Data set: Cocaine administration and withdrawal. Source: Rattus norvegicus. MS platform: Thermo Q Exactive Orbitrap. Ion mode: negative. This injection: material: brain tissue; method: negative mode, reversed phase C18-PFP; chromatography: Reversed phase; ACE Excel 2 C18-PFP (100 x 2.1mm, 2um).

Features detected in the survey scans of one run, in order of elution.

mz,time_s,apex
420.3,308,5.4e3
957.5,308,5.3e3
448.5,309,2.0e4
740.4,309,1.7e4
951.3,309,1.1e4
785.2,309,1.1e4
742.2,309,8.0e3
715.3,309,7.5e3
304.3,309,7.0e3
746.8,309,6.3e3
763.0,309,6.1e3
762.0,309,5.7e3
236.3,309,5.6e3
954.5,309,5.5e3
883.2,309,5.5e3
235.2,309,1.5e4
874.2,309,1.3e4
833.4,309,1.1e4
458.7,309,1.1e4
449.4,309,1.1e4
401.2,309,8.7e3
805.6,309,7.6e3
727.4,309,7.0e3
831.8,309,6.3e3
674.2,309,6.2e3
864.7,309,6.2e3
402.2,309,2.5e4
475.2,309,1.5e4
506.3,309,1.1e4
515.3,309,9.0e3
956.4,309,8.5e3
960.1,309,8.4e3
809.7,309,7.2e3
504.5,309,5.5e3
342.3,309,5.4e3
797.5,309,5.3e3
470.7,310,3.1e4
494.3,310,2.9e4
431.2,310,1.5e4
474.5,310,1.4e4
901.0,310,1.3e4
305.3,310,1.1e4
434.3,310,9.6e3
798.9,310,8.6e3
649.3,310,8.0e3
508.7,310,7.7e3
982.3,310,7.6e3
460.4,310,6.8e3
963.0,310,6.0e3
630.7,310,5.8e3
806.1,310,5.3e3
292.3,310,2.5e4
471.2,310,1.7e4
447.2,310,1.5e4
203.3,310,1.4e4
363.0,310,1.4e4
219.2,310,1.4e4
849.7,310,1.0e4
518.4,310,8.9e3
937.4,310,8.1e3
824.5,310,7.3e3
788.3,310,7.2e3
855.5,310,7.2e3
365.4,310,6.9e3
131.1,310,6.8e3
714.5,310,6.8e3
966.9,310,6.3e3
971.7,310,6.3e3
163.1,310,6.0e3
537.5,310,5.8e3
137.0,310,5.4e3
910.5,310,5.3e3
810.7,310,2.8e4
705.2,310,1.7e4
726.9,310,1.6e4
467.4,310,1.2e4
289.2,310,1.1e4
530.3,310,1.0e4
671.0,310,8.9e3
169.1,310,7.8e3
893.6,310,7.5e3
245.2,310,7.1e3
529.3,310,6.8e3
823.0,310,6.6e3
468.6,310,6.2e3
263.2,311,3.3e4
766.2,311,2.2e4
940.4,311,1.2e4
980.7,311,1.0e4
751.4,311,9.4e3
748.5,311,6.6e3
730.5,311,6.2e3
543.4,311,5.3e3
291.2,311,2.3e4
417.2,311,1.9e4
384.4,311,1.1e4
895.0,311,1.1e4
433.3,311,1.0e4
972.2,311,9.9e3
931.1,311,7.6e3
852.6,311,7.2e3
905.9,311,7.2e3
865.2,311,6.1e3
770.7,311,5.9e3
649.9,311,5.5e3
370.2,312,1.8e4
195.2,312,1.1e4
335.2,312,1.1e4
915.1,312,9.8e3
343.3,312,9.7e3
438.3,312,8.5e3
930.8,312,7.4e3
958.1,312,7.2e3
483.3,312,6.9e3
395.4,312,6.5e3
267.2,312,3.0e4
287.1,312,3.0e4
902.3,312,2.1e4
387.0,312,2.0e4
896.4,312,1.3e4
353.3,312,1.2e4
541.4,312,1.2e4
980.0,312,1.1e4
337.2,312,1.0e4
836.2,312,1.0e4
388.1,312,9.8e3
728.6,312,7.0e3
420.3,312,6.9e3
376.3,312,5.4e3
364.5,312,5.3e3
277.2,313,2.6e4
461.3,313,2.3e4
321.3,313,1.5e4
898.0,313,1.3e4
565.2,313,1.1e4
698.4,313,9.0e3
522.2,313,7.0e3
978.8,313,6.8e3
719.4,313,5.5e3
411.2,313,5.4e3
403.3,313,2.6e4
243.2,313,1.9e4
932.2,313,1.2e4
956.9,313,1.1e4
307.2,313,1.1e4
645.0,313,1.1e4
416.2,313,1.0e4
821.6,313,1.0e4
629.2,313,8.7e3
181.0,313,8.7e3
712.4,313,6.9e3
592.6,313,6.2e3
934.1,313,6.1e3
133.1,313,5.8e3
450.5,313,3.2e4
339.4,313,2.6e4
381.0,313,2.5e4
371.1,313,2.3e4
581.0,313,2.2e4
464.7,313,1.9e4
306.4,313,1.1e4
584.3,313,1.0e4
928.2,313,9.3e3
492.3,313,7.8e3
681.3,313,7.7e3
424.8,313,6.7e3
829.2,313,6.5e3
368.3,313,6.2e3
542.4,313,6.0e3
288.1,313,5.9e3
799.8,313,5.7e3
973.1,313,5.6e3
354.3,314,3.5e4
663.4,314,3.3e4
435.3,314,2.9e4
461.0,314,1.8e4
810.8,314,1.8e4
536.5,314,1.7e4
392.2,314,1.5e4
833.4,314,1.5e4
981.8,314,1.4e4
883.1,314,1.2e4
914.4,314,1.2e4
479.5,314,1.2e4
848.7,314,1.2e4
113.1,314,1.2e4
473.2,314,1.1e4
759.6,314,1.1e4
303.4,314,1.1e4
944.3,314,8.3e3
628.4,314,7.0e3
523.0,314,6.2e3
793.0,314,6.0e3
892.3,314,5.8e3
604.7,314,2.6e4
442.4,314,2.6e4
861.4,314,2.3e4
606.9,314,2.2e4
904.1,314,1.9e4
969.1,314,1.8e4
